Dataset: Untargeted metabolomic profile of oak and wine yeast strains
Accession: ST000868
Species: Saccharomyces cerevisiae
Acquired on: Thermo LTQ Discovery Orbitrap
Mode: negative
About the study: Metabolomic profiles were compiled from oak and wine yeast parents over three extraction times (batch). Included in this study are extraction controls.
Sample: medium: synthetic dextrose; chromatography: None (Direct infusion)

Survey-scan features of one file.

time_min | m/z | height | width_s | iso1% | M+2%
0.40 | 192.995 | 2.0e5 | 21 | - | -
0.40 | 159.007 | 1.3e5 | 19 | - | -
0.40 | 57.035 | 7.7e4 | 11 | - | -
0.40 | 252.886 | 4.2e4 | 11 | - | -
0.41 | 157.064 | 1.7e5 | 15 | - | -
0.41 | 225.008 | 4.8e4 | 5 | - | -
0.41 | 279.002 | 4.3e4 | 16 | - | -
0.41 | 278.852 | 3.7e4 | 5 | - | -
0.41 | 75.963 | 1.8e4 | 2 | - | -
0.41 | 160.950 | 2.6e5 | 14 | - | -
0.41 | 342.826 | 1.6e5 | 17 | - | -
0.41 | 222.886 | 1.3e5 | 12 | - | -
0.41 | 60.993 | 8.4e4 | 8 | - | -
0.42 | 116.960 | 2.1e5 | 14 | - | -
0.42 | 358.800 | 8.0e4 | 13 | - | -
0.42 | 269.249 | 4.5e4 | 17 | - | -
0.42 | 196.986 | 3.3e4 | 13 | - | -
0.43 | 94.981 | 2.4e6 | 2 | - | -
0.43 | 276.854 | 1.3e5 | 13 | - | -
0.43 | 318.901 | 1.2e5 | 6 | - | -
0.43 | 311.296 | 4.8e4 | 9 | - | -
0.43 | 298.865 | 3.8e4 | 5 | - | -
0.44 | 220.888 | 7.7e5 | 19 | - | -
0.44 | 308.928 | 6.4e4 | 13 | - | -
0.44 | 348.827 | 3.8e4 | 12 | - | -
0.44 | 322.843 | 3.2e4 | 6 | - | -
0.45 | 145.099 | 6.2e4 | 17 | - | -
0.45 | 288.875 | 3.3e4 | 4 | - | -
0.49 | 260.880 | 2.8e5 | 18 | - | -
0.49 | 304.870 | 9.4e4 | 21 | - | -
0.50 | 302.927 | 1.9e5 | 19 | - | -
0.50 | 382.818 | 4.7e4 | 10 | - | -
0.50 | 195.682 | 2.2e4 | 5 | - | -
0.50 | 332.853 | 9.2e4 | 15 | - | -
0.50 | 680.248 | 4.5e4 | 5 | - | -
0.51 | 220.981 | 4.2e4 | 11 | - | -
0.53 | 323.190 | 3.8e4 | 7 | - | -
0.53 | 250.907 | 3.5e4 | 13 | - | -
0.54 | 783.107 | 4.3e4 | 10 | - | -
0.54 | 76.964 | 2.5e4 | 5 | - | -
0.55 | 252.962 | 3.4e4 | 7 | - | -
0.56 | 486.006 | 4.3e4 | 2 | - | -
0.58 | 94.981 | 2.7e6 | 11 | - | -
0.58 | 76.970 | 9.8e5 | 21 | - | -
0.58 | 100.986 | 1.2e5 | 5 | - | -
0.58 | 60.993 | 8.1e4 | 9 | - | -
0.58 | 366.845 | 6.9e4 | 17 | - | -
0.58 | 178.963 | 4.4e4 | 3 | - | -
0.58 | 157.124 | 3.9e4 | 24 | - | -
0.61 | 162.961 | 3.4e4 | 6 | - | -
0.61 | 196.989 | 2.0e4 | 4 | - | -
0.62 | 439.275 | 2.9e4 | 5 | - | -
0.62 | 196.841 | 2.7e4 | 7 | - | -
0.63 | 323.190 | 3.1e4 | 3 | - | -
0.65 | 150.948 | 3.1e4 | 4 | - | -
0.66 | 143.108 | 3.8e4 | 8 | - | -
0.66 | 118.943 | 2.5e4 | 5 | - | -
0.67 | 350.871 | 5.8e4 | 9 | - | -
